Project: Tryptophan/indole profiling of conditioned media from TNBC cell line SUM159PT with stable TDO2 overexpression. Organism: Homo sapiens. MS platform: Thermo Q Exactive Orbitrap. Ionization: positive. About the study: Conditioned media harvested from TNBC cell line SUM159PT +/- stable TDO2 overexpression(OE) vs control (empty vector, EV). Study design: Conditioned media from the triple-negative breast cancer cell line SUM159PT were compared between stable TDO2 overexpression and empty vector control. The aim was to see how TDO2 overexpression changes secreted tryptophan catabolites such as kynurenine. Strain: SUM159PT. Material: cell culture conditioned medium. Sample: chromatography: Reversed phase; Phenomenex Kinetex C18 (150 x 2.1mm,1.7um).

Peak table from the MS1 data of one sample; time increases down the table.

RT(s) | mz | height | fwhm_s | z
78 | 79.018 | 5.1e5 | 51 | -
78 | 160.097 | 1.6e4 | 3 | -
79 | 146.961 | 1.4e4 | 15 | -
79 | 110.060 | 1.3e4 | 3 | -
79 | 354.129 | 3.9e4 | 2 | -
79 | 127.050 | 1.6e4 | 15 | -
80 | 130.008 | 4.3e5 | 46 | -
80 | 131.974 | 3.4e5 | 42 | -
80 | 143.997 | 1.9e5 | 51 | -
80 | 272.160 | 1.9e5 | 5 | 1
80 | 176.013 | 1.4e5 | 38 | -
80 | 138.986 | 1.2e5 | 43 | -
80 | 139.050 | 1.2e5 | 3 | -
80 | 140.982 | 8.4e4 | 42 | -
80 | 155.994 | 5.7e4 | 40 | -
80 | 116.002 | 5.1e4 | 41 | -
80 | 252.120 | 5.0e4 | 45 | -
80 | 159.065 | 4.5e4 | 2 | -
80 | 141.051 | 4.3e4 | 40 | -
80 | 110.023 | 2.4e4 | 13 | -
80 | 219.047 | 2.2e4 | 36 | -
80 | 211.169 | 2.0e4 | 38 | -
80 | 160.006 | 1.7e4 | 2 | -
80 | 187.126 | 1.7e4 | 19 | -
80 | 217.104 | 1.7e4 | 3 | -
80 | 159.076 | 1.6e4 | 2 | -
80 | 145.097 | 1.5e4 | 7 | -
80 | 159.963 | 1.5e4 | 7 | -
80 | 154.997 | 1.5e4 | 2 | -
80 | 120.981 | 1.5e4 | 4 | -
80 | 125.002 | 1.5e4 | 3 | -
80 | 121.072 | 1.4e4 | 6 | -
80 | 83.049 | 1.4e4 | 9 | -
80 | 135.003 | 1.4e4 | 3 | -
80 | 157.974 | 1.2e4 | 4 | -
80 | 117.074 | 1.2e4 | 3 | -
80 | 150.996 | 1.2e4 | 6 | -
80 | 118.090 | 1.1e4 | 5 | -
80 | 224.011 | 8.2e4 | 2 | -
80 | 100.033 | 7.8e4 | 30 | -
80 | 196.017 | 7.4e4 | 5 | -
80 | 208.039 | 5.0e4 | 8 | -
80 | 210.024 | 2.7e4 | 41 | -
80 | 72.937 | 2.4e4 | 36 | -
80 | 122.060 | 2.0e4 | 27 | -
80 | 199.133 | 1.9e4 | 8 | -
80 | 141.006 | 1.7e4 | 5 | -
80 | 181.014 | 1.4e4 | 4 | -
80 | 205.086 | 1.4e4 | 5 | -
80 | 113.023 | 1.2e4 | 4 | -
81 | 125.986 | 4.8e5 | 46 | -
81 | 97.514 | 1.6e5 | 41 | 1
81 | 263.069 | 2.7e4 | 2 | -
81 | 449.848 | 2.1e4 | 2 | -
81 | 156.023 | 1.9e4 | 2 | -
81 | 133.927 | 1.5e4 | 4 | -
81 | 125.082 | 1.3e4 | 3 | -
81 | 94.546 | 7.7e4 | 11 | -
81 | 124.041 | 3.2e4 | 22 | -
81 | 500.246 | 2.1e4 | 2 | -
82 | 328.139 | 1.5e5 | 3 | -
82 | 219.133 | 7.4e4 | 2 | -
82 | 130.086 | 2.6e5 | 4 | -
82 | 211.107 | 2.6e5 | 2 | -
82 | 110.522 | 1.8e5 | 3 | -
82 | 122.019 | 5.6e4 | 44 | -
82 | 310.128 | 3.5e4 | 3 | -
82 | 92.522 | 5.6e4 | 44 | -
82 | 116.966 | 4.8e4 | 50 | -
82 | 82.014 | 4.3e4 | 40 | -
82 | 255.231 | 3.8e4 | 45 | -
82 | 157.083 | 3.7e4 | 4 | -
82 | 95.049 | 3.4e4 | 2 | -
82 | 217.959 | 3.2e4 | 21 | -
82 | 79.520 | 2.5e4 | 37 | -
82 | 170.985 | 2.3e4 | 37 | -
82 | 135.117 | 2.2e4 | 21 | -
82 | 197.103 | 2.2e4 | 17 | -
82 | 183.138 | 2.0e4 | 38 | -
82 | 213.185 | 2.0e4 | 39 | -
82 | 192.990 | 1.7e4 | 18 | -
82 | 138.066 | 1.7e4 | 32 | -
82 | 126.990 | 1.5e4 | 7 | -
82 | 113.096 | 1.3e4 | 16 | -
83 | 149.060 | 5.1e5 | 2 | 1
83 | 131.049 | 4.8e5 | 2 | 1
83 | 118.065 | 3.1e5 | 2 | 1
83 | 70.013 | 2.5e5 | 4 | -
83 | 167.083 | 1.6e5 | 2 | -
83 | 188.068 | 1.4e5 | 2 | -
83 | 121.078 | 7.9e4 | 2 | -
83 | 91.054 | 7.8e4 | 2 | -
83 | 77.999 | 7.1e4 | 35 | -
83 | 77.038 | 6.5e4 | 2 | -
83 | 210.050 | 5.2e4 | 2 | -
83 | 250.038 | 5.0e4 | 2 | -
83 | 119.073 | 4.1e4 | 2 | -
83 | 121.065 | 3.6e4 | 2 | -
83 | 79.054 | 2.8e4 | 2 | -
83 | 234.170 | 2.2e4 | 33 | -
